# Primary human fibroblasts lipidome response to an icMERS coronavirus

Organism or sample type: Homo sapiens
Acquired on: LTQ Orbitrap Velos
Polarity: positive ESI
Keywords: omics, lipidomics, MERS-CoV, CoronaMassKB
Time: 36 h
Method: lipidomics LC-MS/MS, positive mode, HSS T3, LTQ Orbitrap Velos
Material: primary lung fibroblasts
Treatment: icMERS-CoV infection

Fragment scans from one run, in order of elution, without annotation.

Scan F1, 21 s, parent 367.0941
m/e, intensity
349.230, 23
340.183, 35
337.177, 8
333.793, 7
322.995, 32
310.107, 7
309.101, 100
308.116, 8
307.037, 41
285.019, 10
284.357, 8
267.269, 7
225.207, 12
193.197, 6
192.189, 6
179.114, 14
177.009, 20
173.993, 6
171.089, 10
159.147, 18
133.078, 7
77.999, 6

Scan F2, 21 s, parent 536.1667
m/e, intensity
452.540, 7
438.432, 6
415.037, 47
359.028, 14
344.977, 19
343.361, 7
341.016, 16
326.966, 15
299.062, 94
281.051, 100
239.108, 6
227.275, 6
223.064, 11
221.086, 11
210.846, 6
207.850, 6
191.006, 5
167.055, 7
160.159, 6
149.045, 55
147.066, 9
97.127, 7

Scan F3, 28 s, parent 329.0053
m/e, intensity
311.275, 24
309.987, 5
283.306, 5
263.060, 14
255.171, 7
253.861, 5
252.970, 82
251.027, 100
242.989, 6
232.938, 7
226.956, 4
209.048, 10
183.789, 4
183.039, 6
176.967, 6
174.996, 15
146.884, 6
143.067, 13
134.059, 9
121.889, 12
111.027, 21
98.972, 8

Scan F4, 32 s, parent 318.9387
m/e, intensity
313.776, 2
302.080, 12
300.964, 100
277.125, 5
275.874, 7
258.986, 13
239.300, 5
234.121, 5
215.164, 9
213.061, 7
204.971, 5
191.186, 3
161.033, 3
148.986, 5
127.008, 7
121.839, 3

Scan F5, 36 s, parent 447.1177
m/e, intensity
431.167, 100
430.171, 34
429.159, 37
402.871, 6
402.134, 15
387.195, 16
366.359, 4
351.197, 4
343.058, 7
342.044, 4
334.227, 5
326.100, 8
307.187, 24
289.261, 37
287.993, 6
275.099, 5
241.133, 4
175.050, 5
149.061, 4
123.043, 5
99.019, 7
85.095, 20

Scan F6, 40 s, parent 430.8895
m/e, intensity
413.214, 29
412.201, 31
404.124, 13
373.088, 25
368.387, 18
360.141, 11
343.074, 24
342.122, 35
341.213, 16
331.082, 11
321.011, 100
319.093, 73
315.390, 13
291.233, 12
281.235, 13
274.810, 11
208.944, 26
202.958, 9
197.145, 17
185.109, 9
134.937, 12
97.096, 9

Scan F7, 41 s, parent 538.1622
m/e, intensity
521.218, 100
519.688, 17
511.267, 9
505.233, 49
503.398, 7
494.039, 14
480.326, 5
478.109, 2
453.190, 8
447.086, 5
417.111, 8
344.116, 3
308.257, 3
283.069, 13
282.126, 6
281.124, 5
230.959, 3
112.972, 2

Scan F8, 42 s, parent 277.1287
m/e, intensity
261.866, 14
260.097, 14
259.054, 40
250.780, 4
245.124, 12
235.061, 22
233.119, 21
230.974, 38
218.849, 8
218.096, 16
217.010, 29
205.035, 10
203.014, 100
177.054, 10
164.025, 15
156.958, 8
137.018, 8
128.839, 7

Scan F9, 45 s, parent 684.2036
m/e, intensity
667.562, 6
658.083, 5
631.484, 3
577.163, 5
560.596, 8
554.845, 10
541.113, 8
503.334, 3
455.276, 6
447.930, 5
429.139, 100
426.358, 10
420.453, 4
359.148, 11
355.178, 23
341.031, 16
221.055, 4

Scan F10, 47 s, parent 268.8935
m/e, intensity
251.141, 100
250.255, 24
241.179, 5
233.287, 21
227.144, 8
225.055, 7
223.101, 6
206.899, 2
203.947, 6
187.222, 10
184.117, 4
180.968, 4
167.204, 6
165.102, 16
156.194, 10
141.104, 4
139.033, 9
137.027, 7
121.015, 9
115.071, 3
109.071, 8
94.858, 5

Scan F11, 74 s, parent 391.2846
m/e, intensity
373.212, 7
314.121, 3
306.174, 3
279.078, 100
260.965, 19
166.932, 29
148.898, 98
113.066, 27
71.061, 16

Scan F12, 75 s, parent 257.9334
m/e, intensity
241.117, 100
240.044, 27
216.950, 12
162.206, 8

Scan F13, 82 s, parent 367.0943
m/e, intensity
349.167, 32
340.027, 34
337.349, 2
326.093, 4
323.141, 4
309.035, 100
307.136, 10
304.956, 3
283.295, 4
271.080, 5
175.124, 4
116.992, 5

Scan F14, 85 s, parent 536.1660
m/e, intensity
503.108, 15
415.036, 76
386.193, 7
359.030, 10
344.973, 13
341.019, 17
330.910, 6
299.062, 97
281.051, 100
223.063, 9
221.083, 12
149.045, 47
147.066, 12
137.820, 7

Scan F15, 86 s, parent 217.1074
m/e, intensity
199.195, 73
176.066, 30
173.178, 74
155.084, 100
129.037, 7
89.061, 6

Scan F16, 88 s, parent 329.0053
m/e, intensity
321.279, 2
312.083, 4
311.164, 9
293.183, 2
282.849, 2
272.174, 2
261.137, 3
253.062, 100
252.141, 4
250.950, 54
225.023, 3
209.145, 10
187.012, 4
185.025, 4
183.860, 3
176.985, 5
175.011, 17
162.066, 3
143.118, 5
133.023, 2
99.058, 4

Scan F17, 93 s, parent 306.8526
m/e, intensity
306.852, 100
226.886, 28
225.087, 6
206.963, 6
164.931, 9

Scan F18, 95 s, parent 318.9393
m/e, intensity
302.233, 8
300.993, 100
276.908, 3
274.982, 16
274.182, 4
272.327, 5
263.274, 3
258.839, 13
244.913, 3
232.002, 4
219.107, 6
156.995, 6
151.143, 7
123.100, 5

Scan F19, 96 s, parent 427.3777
m/e, intensity
409.056, 7
383.064, 3
367.221, 4
339.416, 3
329.034, 3
315.383, 11
307.002, 2
287.268, 16
269.238, 100
268.110, 10
237.029, 4
185.119, 14
129.104, 15
111.046, 3

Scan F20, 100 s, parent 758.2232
m/e, intensity
739.853, 9
739.198, 18
705.032, 27
669.168, 19
637.752, 20
503.015, 100
415.103, 53
355.172, 13
344.950, 8
281.149, 93
267.071, 21
224.981, 5
207.029, 18

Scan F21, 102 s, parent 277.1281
m/e, intensity
259.088, 43
240.871, 10
217.956, 19
203.109, 100
169.976, 7
159.157, 11
151.173, 5

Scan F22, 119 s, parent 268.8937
m/e, intensity
251.274, 100
237.188, 7
234.068, 7
233.201, 21
227.166, 10
205.123, 11
186.993, 10
185.180, 3
181.040, 15
177.067, 4
168.931, 7
159.100, 3
128.872, 3
127.148, 2
111.057, 20
99.098, 2
81.108, 7

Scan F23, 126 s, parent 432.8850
m/e, intensity
424.358, 10
416.327, 14
415.232, 100
406.688, 13
395.985, 7
388.775, 15
375.252, 6
373.099, 10
369.197, 8
361.305, 6
333.710, 8
325.182, 6
322.979, 35
321.066, 43
318.918, 17
311.087, 7
299.220, 13
289.181, 10
275.033, 6
272.099, 6
208.924, 23
150.108, 5

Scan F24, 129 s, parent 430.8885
m/e, intensity
413.145, 48
412.286, 41
405.123, 18
404.135, 26
396.216, 17
387.308, 15
383.943, 13
373.101, 10
372.285, 21
368.161, 22
343.092, 72
342.153, 39
341.058, 14
325.036, 20
321.004, 81
318.915, 100
290.150, 18
285.164, 11
283.077, 25
243.087, 16
209.016, 36
122.031, 13

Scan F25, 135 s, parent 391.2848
m/e, intensity
373.232, 2
355.147, 2
347.081, 3
279.071, 62
261.168, 14
166.935, 17
148.925, 100
113.064, 22

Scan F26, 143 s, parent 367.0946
m/e, intensity
350.403, 3
349.366, 11
342.058, 3
340.203, 31
331.403, 5
330.365, 3
325.280, 4
309.064, 100
306.881, 3
290.271, 5
275.209, 2
247.205, 4
238.193, 3
225.197, 3
223.165, 3
195.067, 3
181.059, 3
171.962, 2
97.056, 2

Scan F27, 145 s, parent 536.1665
m/e, intensity
441.126, 6
415.036, 44
359.027, 15
357.752, 6
352.828, 6
344.980, 18
341.019, 8
331.968, 5
299.062, 100
281.051, 97
239.094, 7
223.062, 7
221.085, 16
216.135, 6
181.942, 6
167.056, 9
149.045, 59
149.019, 5
148.195, 5
144.873, 5

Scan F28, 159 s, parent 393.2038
m/e, intensity
384.688, 54
376.231, 43
375.171, 100
365.302, 7
361.279, 31
357.143, 16
349.157, 16
348.310, 24
347.038, 6
338.138, 6
337.066, 37
333.252, 11
331.194, 10
317.263, 9
313.114, 16
273.206, 11
264.146, 4
243.233, 11
235.120, 4
192.167, 11
150.943, 9
150.017, 8

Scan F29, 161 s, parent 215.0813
m/e, intensity
212.975, 7
198.080, 85
197.203, 100
183.122, 3
173.093, 4
172.122, 6
169.142, 34
159.036, 12
157.075, 5
156.182, 19
155.148, 31
137.039, 7
127.147, 4
125.146, 6
119.016, 4
113.063, 5
97.105, 3

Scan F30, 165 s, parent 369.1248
m/e, intensity
351.176, 2
337.106, 23
336.173, 9
234.041, 5
233.051, 3
232.151, 2
210.025, 5
209.033, 10
208.064, 21
161.985, 100
160.993, 39
159.994, 56
115.956, 3
113.990, 3

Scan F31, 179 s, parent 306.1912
m/e, intensity
297.676, 9
290.188, 8
289.164, 49
288.229, 100
271.181, 24
261.183, 33
253.201, 11
243.080, 75
232.128, 71
225.225, 8
222.224, 10
215.109, 28
181.107, 14
168.873, 13
165.042, 18
143.031, 38
125.042, 27
115.082, 35
109.059, 8
101.091, 8
97.095, 19
70.056, 19

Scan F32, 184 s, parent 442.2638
m/e, intensity
434.452, 5
433.506, 6
425.345, 52
424.301, 100
422.973, 4
407.442, 10
406.213, 4
398.455, 7
397.278, 77
396.121, 5
379.397, 39
368.361, 28
361.247, 7
345.338, 5
337.395, 5
327.182, 6
323.187, 5
125.059, 6
123.072, 5
113.036, 4
99.065, 7
97.030, 6

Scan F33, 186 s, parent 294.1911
m/e, intensity
277.138, 14
276.175, 91
259.194, 3
258.143, 2
249.163, 3
231.023, 100
220.109, 35
199.137, 2
181.119, 31
141.092, 2
139.111, 3
130.996, 6
122.998, 37
121.018, 15
113.078, 4
100.988, 42
99.026, 10
97.026, 4
70.983, 2
57.053, 3

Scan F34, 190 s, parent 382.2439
m/e, intensity
365.281, 27
364.298, 100
350.369, 7
346.307, 5
337.228, 22
319.336, 13
308.252, 34
303.173, 7
301.262, 5
294.251, 9
285.194, 5
269.287, 6
234.207, 6
197.197, 4
131.065, 11
123.064, 5
115.104, 5
113.064, 6
101.058, 13
99.069, 7
97.085, 8
95.065, 6

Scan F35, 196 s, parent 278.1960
m/e, intensity
261.222, 14
260.163, 35
250.206, 10
246.153, 6
244.111, 3
236.174, 3
219.174, 4
215.827, 10
215.107, 100
212.127, 3
204.125, 8
197.037, 5
191.210, 10
181.192, 13
171.111, 4
165.107, 3
151.087, 4
123.984, 4
121.030, 3
114.033, 4
101.091, 6
97.088, 6

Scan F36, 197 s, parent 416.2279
m/e, intensity
312.325, 8
268.121, 13
256.124, 8
241.901, 6
220.805, 7
216.123, 100
210.082, 13
209.079, 11
207.035, 7
202.108, 79
197.079, 7
194.084, 8
176.065, 32
164.921, 26
160.034, 16
159.064, 12
145.050, 10
140.068, 17
128.953, 87
124.045, 6
123.117, 41
123.042, 23

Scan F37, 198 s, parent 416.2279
m/e, intensity
407.296, 59
399.290, 83
398.285, 85
353.366, 52
342.263, 77
335.014, 75
334.141, 90
333.189, 37
328.265, 82
327.279, 50
303.170, 43
302.150, 43
285.187, 48
268.282, 55
267.296, 38
256.190, 42
255.152, 60
226.175, 40
216.207, 100
197.095, 38
129.008, 52
123.041, 42

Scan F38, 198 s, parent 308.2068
m/e, intensity
266.994, 4
251.089, 5
226.045, 12
176.043, 4
166.916, 13
165.011, 2
164.920, 25
147.952, 3
128.954, 100
119.027, 3

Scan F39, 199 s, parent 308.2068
m/e, intensity
291.202, 17
290.314, 21
280.052, 11
277.214, 4
276.101, 5
251.105, 18
250.304, 8
248.990, 7
247.227, 5
245.139, 10
234.163, 5
227.951, 4
226.947, 100
226.082, 20
220.195, 6
168.070, 6
163.071, 5
159.982, 8
128.950, 27
101.066, 13
99.053, 7
97.104, 10

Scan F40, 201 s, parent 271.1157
m/e, intensity
271.115, 100
239.089, 3
197.079, 76
189.050, 2
183.063, 3
181.083, 4
179.068, 3
140.144, 3
139.073, 3
137.057, 16
136.062, 2
128.954, 53
125.021, 8
123.042, 24
104.992, 4

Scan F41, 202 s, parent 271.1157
m/e, intensity
253.245, 8
197.013, 100
188.982, 4
183.053, 6
181.048, 4
179.055, 3
171.027, 10
139.885, 2
138.996, 4
136.934, 27
124.998, 11
122.966, 23
112.961, 9
93.908, 2
83.017, 3

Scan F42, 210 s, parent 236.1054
m/e, intensity
236.105, 100
219.102, 17
218.093, 1
179.106, 1
178.063, 12
177.054, 1
150.032, 1
138.128, 1
97.088, 8

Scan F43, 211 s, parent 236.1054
m/e, intensity
219.132, 100
217.976, 21
192.133, 9
179.066, 8
178.180, 3
173.182, 3
159.068, 8
114.031, 4
97.117, 16

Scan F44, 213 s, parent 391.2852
m/e, intensity
373.270, 3
333.126, 4
280.000, 2
279.150, 93
278.171, 5
275.087, 4
261.085, 10
167.017, 27
148.947, 100
71.104, 15

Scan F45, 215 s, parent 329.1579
m/e, intensity
312.026, 22
311.234, 13
294.308, 11
283.247, 6
271.304, 7
269.248, 8
255.188, 24
253.996, 9
252.993, 100
251.072, 87
240.059, 13
231.018, 8
217.098, 16
209.082, 15
195.154, 7
183.067, 6
181.159, 13
176.991, 7
176.165, 16
137.032, 9
123.105, 6
104.985, 7

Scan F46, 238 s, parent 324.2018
m/e, intensity
324.204, 82
307.118, 27
296.871, 26
285.306, 31
283.754, 26
181.953, 24
152.113, 24
140.143, 100

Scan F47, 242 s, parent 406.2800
m/e, intensity
398.279, 30
389.292, 5
388.269, 13
343.292, 5
325.265, 4
322.131, 2
309.312, 7
304.192, 100
292.350, 3
289.153, 3
285.130, 3
187.147, 4
100.075, 21

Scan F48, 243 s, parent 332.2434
m/e, intensity
323.390, 51
315.149, 43
314.294, 100
310.227, 55
287.840, 11
287.214, 22
279.201, 57
272.094, 12
269.257, 50
257.270, 28
243.260, 18
234.255, 14
229.156, 16
227.283, 13
221.246, 14
191.069, 30
189.981, 12
173.203, 20
171.171, 12
169.165, 23
137.044, 11
133.146, 59

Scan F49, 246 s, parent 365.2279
m/e, intensity
342.195, 54
307.149, 100
136.969, 43

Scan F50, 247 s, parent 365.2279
m/e, intensity
348.227, 38
347.285, 100
336.402, 34
333.115, 69
329.982, 18
320.383, 17
307.366, 17
305.158, 38
304.103, 16
302.289, 95
301.314, 16
292.234, 20
281.157, 18
262.197, 22
252.099, 26
179.072, 22
172.088, 22
168.972, 43
155.006, 19
124.033, 29
115.129, 39
99.049, 17

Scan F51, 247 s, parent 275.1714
m/e, intensity
275.173, 100
240.132, 5
212.135, 5
185.049, 3
156.866, 4
140.143, 7
110.907, 3

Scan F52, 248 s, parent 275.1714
m/e, intensity
258.813, 3
258.179, 100
257.202, 64
247.235, 12
246.027, 5
243.015, 10
240.111, 17
239.195, 7
233.158, 17
230.045, 9
229.104, 13
228.196, 11
223.197, 4
218.089, 8
212.127, 3
194.134, 4
185.137, 7
173.042, 3
166.978, 11
159.120, 3
137.087, 7
107.023, 6

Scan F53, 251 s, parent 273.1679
m/e, intensity
256.202, 62
255.245, 100
245.201, 14
241.186, 9
237.175, 12
228.223, 16
215.143, 8
213.186, 16
201.148, 16
199.192, 14
197.814, 9
197.088, 7
185.219, 16
183.174, 13
181.198, 11
166.893, 15
141.123, 19
140.168, 18
138.873, 7
138.087, 67
137.033, 11
83.035, 12

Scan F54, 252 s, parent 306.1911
m/e, intensity
291.266, 12
289.191, 74
288.234, 90
286.817, 15
274.208, 19
271.199, 97
262.212, 13
261.240, 83
253.087, 17
249.253, 21
245.934, 25
243.195, 56
215.108, 23
202.024, 15
197.220, 17
187.109, 100
185.143, 42
169.090, 50
149.130, 26
125.042, 35
113.023, 12
109.144, 14

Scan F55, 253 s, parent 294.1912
m/e, intensity
246.043, 33
236.106, 53
228.980, 36
202.110, 49
142.127, 34
140.143, 100
123.115, 46
123.080, 61
110.908, 34

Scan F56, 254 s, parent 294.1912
m/e, intensity
277.238, 16
276.193, 71
250.034, 4
249.299, 51
238.215, 7
237.270, 4
236.190, 14
231.094, 100
220.134, 25
215.215, 4
213.157, 8
181.195, 18
173.156, 5
171.010, 6
131.057, 23
123.129, 25
121.106, 11
115.106, 10
113.066, 5
111.060, 3
101.026, 26
99.051, 19

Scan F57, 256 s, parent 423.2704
m/e, intensity
415.025, 17
406.408, 24
405.277, 100
367.395, 8
365.297, 33
360.280, 23
347.306, 82
342.319, 13
329.224, 23
328.407, 9
326.319, 13
321.234, 8
302.259, 7
254.207, 7
247.109, 9
223.229, 10
213.210, 12
171.094, 8
153.167, 8
141.031, 10
140.130, 8
124.112, 7

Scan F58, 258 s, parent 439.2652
m/e, intensity
430.939, 49
422.439, 17
421.402, 100
407.229, 23
403.425, 26
394.245, 19
381.342, 30
379.161, 55
363.315, 38
355.005, 15
302.269, 17
299.211, 35
276.330, 14
267.120, 27
261.152, 16
251.276, 18
210.232, 44
209.139, 17
193.116, 18
166.194, 18
153.033, 22
138.175, 15

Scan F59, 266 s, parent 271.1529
m/e, intensity
254.045, 13
253.188, 82
239.135, 54
235.047, 12
225.184, 21
213.125, 18
211.195, 14
209.251, 13
197.127, 100
183.114, 16
171.045, 38
170.024, 28
155.113, 10
153.058, 18
141.129, 14
140.041, 39
138.960, 75
138.051, 15
137.029, 18
123.009, 14
113.037, 74
101.042, 9

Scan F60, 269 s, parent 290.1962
m/e, intensity
273.104, 100
272.158, 36
271.129, 5
258.243, 3
255.134, 33
245.202, 34
227.170, 93
216.230, 37
209.112, 17
197.124, 4
187.212, 3
185.132, 20
171.052, 42
169.137, 19
167.121, 5
155.098, 7
153.165, 3
146.144, 5
137.078, 4
127.056, 17
112.990, 10
99.002, 19

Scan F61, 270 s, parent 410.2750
m/e, intensity
393.403, 29
392.400, 100
365.326, 39
352.270, 16
347.234, 29
336.343, 19
329.215, 66
295.229, 47
171.160, 16
165.213, 16
157.069, 16
141.076, 23
139.058, 21
137.111, 15
125.094, 16
123.036, 44
115.107, 34
113.074, 19
111.103, 15
101.022, 17
99.041, 29
96.986, 32

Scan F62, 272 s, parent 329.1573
m/e, intensity
311.251, 14
284.273, 2
269.121, 21
255.105, 100
252.948, 18
251.065, 11
239.042, 5
237.092, 4
222.945, 2
211.164, 4
197.022, 60
195.110, 6
182.998, 22
181.048, 8
165.057, 3
140.151, 2
139.088, 7
138.016, 5
136.947, 24
122.963, 10
94.984, 3

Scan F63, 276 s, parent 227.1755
m/e, intensity
210.119, 8
209.108, 100
208.031, 3
195.249, 5
191.156, 13
181.176, 11
177.017, 3
169.073, 49
167.178, 14
163.172, 5
153.138, 4
151.142, 4
140.150, 9
139.023, 5
129.051, 4
127.110, 5
123.104, 6
121.074, 3
113.036, 3
109.122, 4
97.120, 3
58.077, 18
